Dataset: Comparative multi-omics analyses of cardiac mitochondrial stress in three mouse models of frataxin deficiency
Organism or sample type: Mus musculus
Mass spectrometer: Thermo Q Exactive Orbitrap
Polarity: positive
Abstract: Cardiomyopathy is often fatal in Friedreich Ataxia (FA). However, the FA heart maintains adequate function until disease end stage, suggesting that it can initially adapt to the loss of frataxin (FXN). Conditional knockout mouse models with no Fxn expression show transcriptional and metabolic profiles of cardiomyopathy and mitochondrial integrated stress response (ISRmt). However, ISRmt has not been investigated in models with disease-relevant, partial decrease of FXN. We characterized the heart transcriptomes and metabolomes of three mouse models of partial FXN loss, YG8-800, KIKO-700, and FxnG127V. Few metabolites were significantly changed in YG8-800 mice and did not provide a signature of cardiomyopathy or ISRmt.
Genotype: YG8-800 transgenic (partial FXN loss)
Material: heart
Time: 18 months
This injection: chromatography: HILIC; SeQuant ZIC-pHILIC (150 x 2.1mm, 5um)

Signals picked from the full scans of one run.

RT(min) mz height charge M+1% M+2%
10.19 130.050 4.8e5 - - -
10.19 523.047 4.4e5 - - -
10.19 398.032 4.1e5 - - -
10.19 465.098 3.0e5 - - -
10.19 230.140 1.4e5 - - -
10.19 590.112 1.0e5 - - -
10.19 86.096 8.4e4 - - -
10.19 398.020 7.4e4 - - -
10.19 228.053 6.6e4 - - -
10.19 100.112 6.4e4 - - -
10.19 125.107 6.0e4 - - -
10.19 101.023 5.8e4 - - -
10.19 292.203 4.8e4 - - -
10.21 773.076 4.5e5 1 21 23
10.21 715.127 1.1e5 - - -
10.21 166.097 8.0e4 - - -
10.21 585.554 6.9e4 - - -
10.21 898.088 5.4e4 - - -
10.21 358.197 5.0e4 - - -
10.21 186.034 4.9e4 - - -
10.21 84.057 4.4e4 - - -
10.23 184.097 1.5e5 - - -
10.23 198.123 1.1e5 - - -
10.23 199.180 8.6e4 - - -
10.23 130.086 8.6e4 - - -
10.23 735.099 8.0e4 - - -
10.23 337.099 6.6e4 - - -
10.23 344.090 6.3e4 - - -
10.23 195.122 6.0e4 - - -
10.23 610.182 5.4e4 - - -
10.23 159.099 4.5e4 - - -
10.23 684.201 4.3e4 - - -
10.25 140.010 2.4e5 - - -
10.25 173.021 2.1e5 - - -
10.25 180.105 1.0e5 - - -
10.25 98.984 9.0e4 - - -
10.25 860.113 7.4e4 - - -
10.25 153.077 7.1e4 - - -
10.25 239.139 6.9e4 - - -
10.25 356.077 6.3e4 - - -
10.25 261.119 6.2e4 - - -
10.25 146.980 6.0e4 - - -
10.25 393.126 5.5e4 - - -
10.25 213.159 5.1e4 - - -
10.25 136.112 4.9e4 - - -
10.27 186.123 1.4e5 - - -
10.27 164.091 1.3e5 - - -
10.27 160.108 7.7e4 - - -
10.27 622.100 7.7e4 - - -
10.27 172.116 6.8e4 - - -
10.27 149.071 6.8e4 - - -
10.27 186.087 6.6e4 - - -
10.27 136.021 6.0e4 - - -
10.27 222.055 5.6e4 - - -
10.27 329.004 4.9e4 - - -
10.29 189.123 2.8e5 - - -
10.29 194.117 2.2e5 - - -
10.29 322.106 2.2e5 - - -
10.29 170.092 2.0e5 - - -
10.29 144.982 1.3e5 - - -
10.29 372.072 1.1e5 - - -
10.29 822.615 1.0e5 - - -
10.29 190.107 9.2e4 - - -
10.29 389.345 8.7e4 - - -
10.29 84.081 7.0e4 - - -
10.29 487.065 7.0e4 - - -
10.29 167.081 3.2e4 - - -
10.31 235.041 4.8e5 - - -
10.31 74.096 3.3e5 - - -
10.31 112.023 2.7e5 - - -
10.31 162.076 1.7e5 - - -
10.31 153.033 1.5e5 - - -
10.31 240.096 1.5e5 - - -
10.31 610.085 1.5e5 - - -
10.31 259.113 1.1e5 - - -
10.31 179.063 9.2e4 - - -
10.31 259.092 7.6e4 - - -
10.33 485.070 2.5e5 - - -
10.33 884.622 1.8e5 - - -
10.33 126.066 1.3e5 - - -
10.33 230.044 1.2e5 - - -
10.33 92.016 1.2e5 - - -
10.33 111.030 1.1e5 - - -
10.33 125.997 8.3e4 - - -
10.35 189.030 1.6e5 - - -
10.37 830.628 2.0e5 - - -
10.37 171.095 1.7e5 - - -
10.37 291.702 1.7e5 - - -
10.39 822.115 2.9e5 1 53 28
10.39 813.600 2.3e5 - - -
10.39 768.622 1.8e5 - - -
10.39 255.028 1.5e5 - - -
10.39 251.015 1.4e5 - - -
10.41 168.048 3.6e5 - - -
10.41 149.038 3.5e5 - - -
10.41 688.586 3.1e5 1 30 -
10.41 831.627 2.4e5 - - -
10.41 759.609 2.3e5 - - -
10.41 505.057 2.2e5 - - -
10.41 172.152 2.0e5 - - -
